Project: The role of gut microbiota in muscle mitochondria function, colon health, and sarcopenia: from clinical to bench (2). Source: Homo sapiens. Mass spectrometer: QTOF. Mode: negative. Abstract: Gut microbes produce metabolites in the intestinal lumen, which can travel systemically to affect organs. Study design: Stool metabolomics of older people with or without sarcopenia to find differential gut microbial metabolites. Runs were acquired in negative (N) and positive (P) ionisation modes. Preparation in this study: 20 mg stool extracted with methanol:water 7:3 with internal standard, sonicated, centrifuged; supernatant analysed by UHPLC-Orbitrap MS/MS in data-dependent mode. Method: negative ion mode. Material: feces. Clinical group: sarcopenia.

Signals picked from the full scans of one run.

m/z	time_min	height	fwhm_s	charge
241.108	2.70	7.5e2	2	-
293.114	2.70	5.6e2	4	-
293.150	2.71	8.7e2	3	-
220.848	2.71	2.6e2	4	-
379.139	2.71	7.6e2	2	-
169.077	2.71	7.1e2	3	-
458.260	2.71	5.3e2	3	-
349.920	2.71	5.1e2	3	-
254.949	2.71	3.7e2	7	-
203.832	2.71	3.4e2	4	-
227.904	2.71	3.3e2	7	-
181.839	2.71	3.2e2	7	-
295.129	2.72	8.3e2	2	-
243.897	2.72	5.6e2	8	-
712.361	2.72	4.8e2	3	-
189.858	2.72	3.5e2	9	-
379.175	2.73	8.8e2	3	-
335.186	2.73	4.5e2	2	-
203.887	2.74	4.7e2	12	-
217.851	2.74	2.6e2	6	-
101.025	2.76	1.5e3	3	-
347.925	2.76	9.4e2	3	-
383.903	2.76	7.1e2	2	-
247.058	2.76	6.3e2	3	-
179.071	2.76	5.8e2	3	-
288.072	2.76	5.6e2	2	-
163.076	2.76	4.7e2	2	-
207.066	2.76	4.0e2	2	-
286.057	2.76	3.6e2	3	-
243.171	2.77	1.5e3	3	-
261.053	2.77	1.1e3	3	-
264.088	2.77	7.5e2	3	-
389.912	2.77	5.4e2	2	-
263.140	2.77	3.4e2	2	-
195.139	2.78	1.3e3	3	-
299.149	2.78	1.2e3	4	-
266.104	2.78	1.1e3	3	-
407.133	2.78	8.2e2	2	-
203.032	2.79	9.7e2	3	-
263.052	2.79	7.8e2	4	-
